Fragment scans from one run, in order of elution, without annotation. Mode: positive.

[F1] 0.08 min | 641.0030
602.027:100

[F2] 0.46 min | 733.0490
115.036:12 131.002:26 149.011:6 377.018:28 622.034:48 644.012:100 645.011:20

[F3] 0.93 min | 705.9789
524.876:4 602.024:10 622.026:6 644.010:100 645.009:14 705.978:21

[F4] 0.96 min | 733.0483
112.991:5 115.039:11 131.002:21 149.013:11 377.019:12 602.024:6 622.029:78 623.031:10 644.010:100 645.011:8

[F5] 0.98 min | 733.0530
115.036:15 131.002:45 149.015:21 167.023:6 377.014:22 602.023:10 622.030:86 623.041:12 640.997:7 644.008:100 645.007:10

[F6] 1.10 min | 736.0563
115.035:11 131.001:29 149.012:11 377.018:21 602.029:6 603.041:5 622.028:73 623.031:9 640.997:4 644.008:100 645.016:10

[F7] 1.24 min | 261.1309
86.975:3 100.989:4 112.991:6 131.002:42 132.012:4 140.917:3 149.011:11 154.975:3 261.131:100

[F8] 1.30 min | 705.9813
602.020:18 622.040:7 644.012:100 645.010:13 705.979:27

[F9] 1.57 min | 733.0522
82.982:6 115.036:21 131.001:49 149.013:15 377.018:26 423.041:5 622.031:68 623.044:6 644.010:100 645.012:9

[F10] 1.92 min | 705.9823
602.018:10 644.008:100 645.009:14 705.982:30

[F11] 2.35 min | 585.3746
102.091:33 123.117:6 145.049:5 202.106:26 203.109:9 284.185:10 302.195:12 327.071:4 402.210:8 455.980:5 558.018:25 559.013:5 583.297:4 585.373:100

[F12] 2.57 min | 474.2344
140.068:32 147.044:53 151.041:84 159.030:19 183.069:18 203.055:47 204.104:48 214.016:16 216.121:29 217.065:17 222.114:18 226.118:19 237.140:16 243.082:18 259.096:23 260.115:72 262.118:17 302.117:16 304.162:22 471.223:100 472.137:17 472.227:56

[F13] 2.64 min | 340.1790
131.089:62 136.075:56 137.059:100 138.092:88 164.071:58 182.083:52 189.090:69 233.080:68 235.118:53 238.043:89 239.095:52 312.116:58 321.128:49 338.156:49

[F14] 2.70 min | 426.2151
99.045:25 133.084:43 136.077:29 137.059:23 147.048:51 151.040:68 155.082:25 159.064:26 166.088:26 180.103:63 204.102:38 210.112:44 216.128:38 265.090:27 270.137:24 294.113:24 325.129:27 367.030:36 367.249:25 423.202:52 424.211:26 426.218:100

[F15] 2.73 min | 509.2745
89.060:15 133.090:8 137.060:11 147.044:7 151.038:6 153.056:5 165.095:5 180.103:8 204.101:6 227.056:5 263.079:10 274.143:14 319.109:6 337.168:5 348.154:6 362.245:5 449.202:6 506.224:75 506.264:29 507.230:33 507.327:5 509.274:100

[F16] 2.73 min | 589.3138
84.081:5 89.062:9 133.085:15 137.058:10 140.070:4 151.040:10 177.113:9 180.104:8 245.071:7 259.144:4 303.139:4 399.172:4 456.003:4 553.309:9 558.017:12 586.048:8 586.233:4 586.304:6 586.807:4 587.227:4 587.298:9 589.311:100

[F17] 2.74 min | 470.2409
147.045:10 151.039:31 156.078:14 167.084:7 180.101:19 197.130:8 208.099:8 233.080:7 267.091:11 285.102:8 327.142:7 344.177:8 347.175:16 367.029:9 411.117:8 467.131:20 467.181:11 467.235:12 468.133:8 468.169:13 468.224:14 470.239:100

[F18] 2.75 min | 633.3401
89.061:6 133.085:10 137.059:2 177.112:3 271.144:2 287.138:3 305.152:4 343.165:38 344.173:100 345.177:11 469.259:23 470.260:2 512.240:13 630.333:8 630.830:4 631.336:6 633.337:74

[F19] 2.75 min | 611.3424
133.087:10 166.085:5 177.111:6 206.121:6 343.162:11 344.170:11 345.181:40 346.186:14 467.242:4 468.253:8 469.250:5 470.264:36 471.274:13 486.260:30 487.257:12 575.314:10 593.324:9 594.339:5 608.319:8 608.816:8 609.327:17 611.338:100

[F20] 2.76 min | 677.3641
89.060:3 90.066:1 133.086:6 137.059:1 147.043:1 151.094:1 155.069:1 178.116:1 180.104:1 181.053:1 305.159:1 317.092:1 317.186:1 331.178:1 437.237:1 481.262:1 622.034:1 674.357:11 674.855:8 675.262:1 675.355:3 677.364:100

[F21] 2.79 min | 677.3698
87.043:5 89.061:5 133.086:9 139.039:3 151.040:6 177.111:3 301.127:4 303.161:3 329.152:7 343.148:7 358.124:3 361.170:4 375.125:4 395.109:3 423.156:3 532.232:3 570.164:3 674.355:12 674.857:6 675.269:4 675.349:6 677.363:100

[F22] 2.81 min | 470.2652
83.086:3 126.090:3 166.087:11 180.102:6 194.082:3 271.146:2 272.152:3 285.159:6 303.170:3 344.174:6 345.181:100 346.185:21 347.186:3 396.180:3 470.265:54

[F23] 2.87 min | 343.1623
137.060:94 145.067:16 174.070:18 175.074:13 177.091:14 181.066:13 183.080:14 189.091:53 201.092:17 211.074:100 212.077:21 219.071:14 228.079:17 239.070:48 240.079:37 241.084:29 255.101:14 256.074:20 257.080:25 271.098:65 283.096:21 297.112:19

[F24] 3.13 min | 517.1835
126.091:7 137.099:5 140.068:18 151.040:16 181.102:5 208.096:9 251.128:5 295.100:6 310.181:7 339.121:6 343.157:6 374.207:9 410.209:5 439.116:5 515.330:7 517.183:100

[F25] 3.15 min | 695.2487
137.060:23 151.039:100 151.074:3 152.043:8 163.039:5 175.077:4 193.049:9 211.060:5 259.098:11 262.108:5 277.085:5 280.120:4 307.095:3 308.101:5 309.111:12 321.112:4 337.105:3 471.141:13 472.146:6 481.166:4 483.179:6 499.175:3

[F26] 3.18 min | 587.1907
131.050:6 137.060:38 151.039:100 152.043:7 175.038:14 199.038:7 203.068:7 231.066:24 233.080:9 257.082:8 281.082:7 283.098:10 297.116:13 311.092:7 321.112:9 391.115:6 401.139:7 417.135:9 419.152:6 429.131:6 463.143:6 587.194:7

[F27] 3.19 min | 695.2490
137.060:19 138.064:3 151.040:100 152.043:10 163.037:4 175.074:3 177.056:3 193.051:4 211.060:4 259.095:17 260.102:5 262.108:12 263.110:3 277.087:5 280.117:3 309.112:10 321.113:3 339.126:4 347.129:3 471.147:7 483.181:4 499.173:4

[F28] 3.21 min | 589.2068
131.051:8 137.059:36 151.039:100 152.042:9 175.039:16 189.054:7 199.038:9 231.066:21 257.081:10 283.098:11 297.112:24 321.111:12 339.088:15 389.137:6 406.210:7 417.133:10 420.227:10 421.236:16 422.237:6 429.133:8 463.135:12 587.192:10

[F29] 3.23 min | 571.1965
89.061:7 133.087:7 137.060:35 147.044:47 151.040:100 151.074:8 152.044:10 175.077:8 231.063:10 257.081:7 271.091:8 297.112:13 307.093:7 321.111:14 333.114:7 356.148:9 391.119:10 401.133:7 410.198:13 427.221:44 430.140:8 553.180:7

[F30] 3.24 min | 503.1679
129.066:4 151.039:13 181.078:4 187.009:4 210.147:4 233.071:4 250.965:4 255.211:6 267.123:4 273.221:14 297.150:4 339.117:5 345.282:4 357.277:6 440.104:4 444.309:9 501.103:4 503.167:100

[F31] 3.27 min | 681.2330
137.023:18 137.060:21 151.039:100 152.041:6 153.051:5 163.076:6 201.091:6 203.106:5 217.123:9 259.094:6 266.101:5 293.083:5 297.113:19 307.096:11 309.115:5 321.114:8 326.112:13 334.120:5 335.124:5 339.118:12 343.157:9 679.237:5

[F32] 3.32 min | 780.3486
137.062:5 147.044:19 151.039:18 208.097:31 209.100:12 410.196:5 427.224:5 483.266:4 484.277:4 616.296:9 628.309:4 632.299:6 633.307:4 634.309:100 635.310:41 636.313:7 637.319:4 720.211:4 749.207:5 777.296:10 778.311:4 780.344:5

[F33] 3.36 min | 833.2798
137.061:3 151.039:100 152.042:11 153.054:18 259.094:8 299.087:3 327.085:3 391.112:4 403.119:4 497.164:3 513.188:3 515.170:3 527.169:3 555.166:8 557.180:4 663.216:3 679.219:4 680.222:4 681.232:18 682.237:8 683.234:3 693.228:3

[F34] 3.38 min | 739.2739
137.060:24 147.046:6 151.039:100 152.043:8 179.072:6 189.055:9 203.070:8 231.067:31 295.097:9 323.092:9 359.127:9 387.124:11 401.140:9 417.135:8 419.150:14 447.145:20 448.148:6 571.192:12 574.291:7 615.224:7 737.253:7 739.275:30

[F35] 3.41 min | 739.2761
137.059:31 147.044:8 151.039:100 151.076:11 152.041:10 163.074:8 189.056:10 203.074:8 231.068:18 257.082:9 259.096:9 295.102:11 323.093:9 347.126:9 387.120:12 401.137:11 417.133:17 419.149:13 447.146:15 736.244:15 737.257:17 739.270:29

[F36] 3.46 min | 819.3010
137.061:9 151.039:75 152.042:5 153.055:100 154.058:11 259.096:18 260.102:4 311.090:8 313.093:3 327.083:10 328.088:3 349.144:3 377.134:3 483.183:4 484.184:4 667.257:13 668.253:5 733.197:3 733.695:3 751.210:4 817.283:6 819.309:4

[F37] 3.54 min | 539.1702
137.060:12 151.039:100 152.041:4 163.076:4 175.076:6 176.078:3 187.078:4 191.070:18 303.100:4 307.098:5 317.118:10 318.120:3 321.112:13 333.111:9 334.121:3 335.129:8 347.130:6 348.133:3 349.144:9 359.127:10 417.133:3 539.169:10

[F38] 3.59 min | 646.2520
137.060:19 175.076:7 187.076:15 201.091:16 265.087:6 277.086:4 291.102:4 297.113:100 298.116:19 299.124:7 303.103:6 307.098:6 309.112:4 317.117:5 321.113:14 323.127:4 333.112:13 335.128:19 336.132:4 347.128:8 349.142:5 521.195:6

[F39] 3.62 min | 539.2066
137.060:47 151.039:100 175.076:23 187.075:8 191.071:40 201.091:10 303.102:6 307.097:12 313.088:7 315.104:7 317.117:21 318.121:6 321.112:30 322.115:6 333.112:18 334.117:6 335.128:14 345.113:5 347.130:18 348.134:6 349.144:13 359.128:12

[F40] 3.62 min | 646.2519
137.060:16 175.076:8 187.076:16 201.092:18 265.087:6 277.087:3 291.103:5 297.113:100 298.116:18 299.125:7 303.102:5 307.097:4 309.114:3 317.116:4 321.113:16 322.116:3 323.129:4 333.113:12 335.128:19 347.128:7 349.143:5 521.196:7

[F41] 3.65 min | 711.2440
137.060:3 151.039:26 152.042:2 367.152:100 368.155:22 369.160:3 385.160:3

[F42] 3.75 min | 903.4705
137.060:1 151.038:5 339.121:1 349.031:1 463.142:1 497.111:1 513.128:1 541.192:1 554.191:1 703.245:1 901.278:1 903.473:100

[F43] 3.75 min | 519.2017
105.071:5 137.061:14 151.038:30 151.076:10 159.086:7 165.090:7 173.060:9 175.075:9 187.073:8 189.089:6 205.085:10 233.080:100 234.086:14 311.133:9 317.121:6 349.147:6 473.195:26 474.209:8 503.696:8 517.315:10 517.357:8 519.204:5

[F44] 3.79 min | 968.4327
137.062:7 138.055:4 147.042:5 151.041:5 151.074:3 152.043:4 293.089:4 297.116:5 321.112:4 396.184:18 397.183:9 410.199:4 465.250:6 466.249:4 644.005:4 703.248:6 817.391:3 820.367:3 822.397:100 823.401:58 824.400:15 968.429:19

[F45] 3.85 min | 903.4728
151.040:9 211.079:3 259.096:4 903.472:100

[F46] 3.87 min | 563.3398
151.039:11 179.093:3 203.109:3 279.106:3 561.349:5 563.340:100

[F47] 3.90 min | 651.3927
134.090:4 137.059:12 151.039:7 151.074:5 163.075:4 171.080:3 203.107:7 204.117:3 217.123:5 309.114:8 324.139:4 457.163:5 525.187:4 649.274:6 651.391:100

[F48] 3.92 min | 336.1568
123.118:26 124.113:65 136.052:100 137.058:10 138.049:33 162.067:10 277.086:5 321.115:6

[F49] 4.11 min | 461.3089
119.084:4 149.095:7 161.136:5 177.091:4 187.146:6 245.077:4 363.342:9 403.367:6 405.347:12 444.350:4 444.391:5 461.309:100

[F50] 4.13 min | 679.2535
137.060:53 151.039:43 159.042:36 205.124:11 261.096:9 293.082:9 337.143:31 348.148:27 351.156:100 352.160:25 362.115:10 364.130:27 365.138:8 367.123:16 385.131:22 403.143:9 493.166:10 524.185:10 525.190:18 526.195:14 527.205:12 677.241:10

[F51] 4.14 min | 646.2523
137.060:33 151.078:10 175.075:16 187.075:30 201.091:25 277.086:12 297.112:100 298.116:28 299.127:10 303.101:11 317.118:12 321.112:30 322.117:12 323.130:11 333.113:24 335.128:38 336.132:11 337.141:9 347.128:10 349.144:9 521.193:18 644.011:10

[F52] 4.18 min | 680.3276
131.050:10 137.060:56 151.039:81 153.055:19 159.044:11 163.076:10 191.070:12 293.082:13 297.112:23 325.107:15 339.124:12 351.157:80 352.160:17 362.114:10 363.122:13 364.131:100 365.136:26 526.198:25 527.206:34 528.209:9 677.239:11 678.244:19

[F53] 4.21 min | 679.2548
131.050:20 137.060:74 151.039:92 153.056:16 163.075:15 191.069:13 259.097:11 293.082:14 297.114:17 325.108:22 339.122:12 351.157:14 362.113:16 363.121:24 364.131:100 365.137:24 401.134:12 524.184:12 525.191:14 526.196:22 527.206:27 677.244:13

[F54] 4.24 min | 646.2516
137.060:27 175.075:10 177.090:6 187.076:40 201.091:42 291.102:6 297.113:100 298.118:16 299.127:11 303.100:8 307.095:10 309.111:6 321.113:19 333.113:21 334.115:7 335.128:27 347.129:17 443.144:5 469.172:6 521.196:16 522.197:7 644.010:7

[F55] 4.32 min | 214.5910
92.903:7 94.042:5 122.038:10 123.045:52 133.929:7 137.061:100 138.061:7 147.983:6 158.030:5 160.029:5 160.992:40 161.996:6 179.001:36 194.081:6 194.972:13 197.013:16 207.966:8 208.955:8 209.959:22

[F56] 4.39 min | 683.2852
137.061:23 151.039:14 151.075:56 165.091:9 189.090:15 203.108:53 204.112:9 205.086:19 233.081:90 234.084:18 281.119:10 311.129:71 312.133:20 313.142:8 325.110:5 327.159:66 328.161:7 329.138:19 339.120:8 357.133:100 358.137:26 359.143:6

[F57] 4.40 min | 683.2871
137.061:47 151.041:19 151.075:63 165.092:9 171.079:7 189.092:13 203.107:49 204.110:14 205.085:19 205.122:8 233.082:98 234.084:20 279.100:9 300.101:7 311.128:97 312.133:21 327.160:65 328.162:15 329.141:18 339.124:9 357.135:100 358.138:16

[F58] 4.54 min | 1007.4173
137.060:33 138.058:6 151.039:100 151.076:11 189.092:6 205.123:15 215.108:9 217.124:16 259.096:20 260.099:6 274.086:6 297.109:6 337.144:49 338.148:30 339.158:9 349.144:17 359.119:6 377.170:7 378.143:7 483.178:47 484.183:15 1007.413:14

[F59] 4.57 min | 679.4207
151.039:23 205.123:5 259.092:5 321.076:9 322.079:4 339.132:5 353.109:13 679.425:100

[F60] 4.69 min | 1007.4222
137.059:37 147.045:5 151.038:100 152.044:6 165.092:14 203.105:5 205.121:25 217.124:5 259.098:10 283.097:5 297.111:5 323.131:5 339.158:9 347.129:7 349.147:7 377.137:8 483.180:57 484.182:14 493.169:5 501.188:8 883.357:8 991.434:6

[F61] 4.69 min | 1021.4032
137.060:19 151.039:100 151.074:9 152.041:7 165.097:6 167.034:6 205.122:7 217.123:7 259.095:17 298.119:6 325.113:11 327.162:5 337.145:5 339.121:6 347.130:7 351.128:7 391.152:5 497.154:17 1003.396:6 1004.384:11 1017.415:6 1021.403:9

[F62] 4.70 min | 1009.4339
137.061:26 151.039:100 151.076:5 152.043:10 205.122:14 206.124:5 217.122:5 323.125:5 339.126:4 345.112:6 347.129:4 349.142:8 359.123:7 365.139:4 377.145:6 483.180:40 484.185:13 485.194:4 501.191:4 992.417:5 1007.429:7 1009.448:6

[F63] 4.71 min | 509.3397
126.089:7 137.059:7 137.098:3 145.069:3 151.075:5 159.081:3 161.064:3 163.074:4 165.090:5 191.107:4 203.107:8 219.175:4 221.119:5 299.130:3 315.120:3 328.192:11 383.238:4 384.255:100 385.259:30 386.257:5 507.324:3 509.335:15
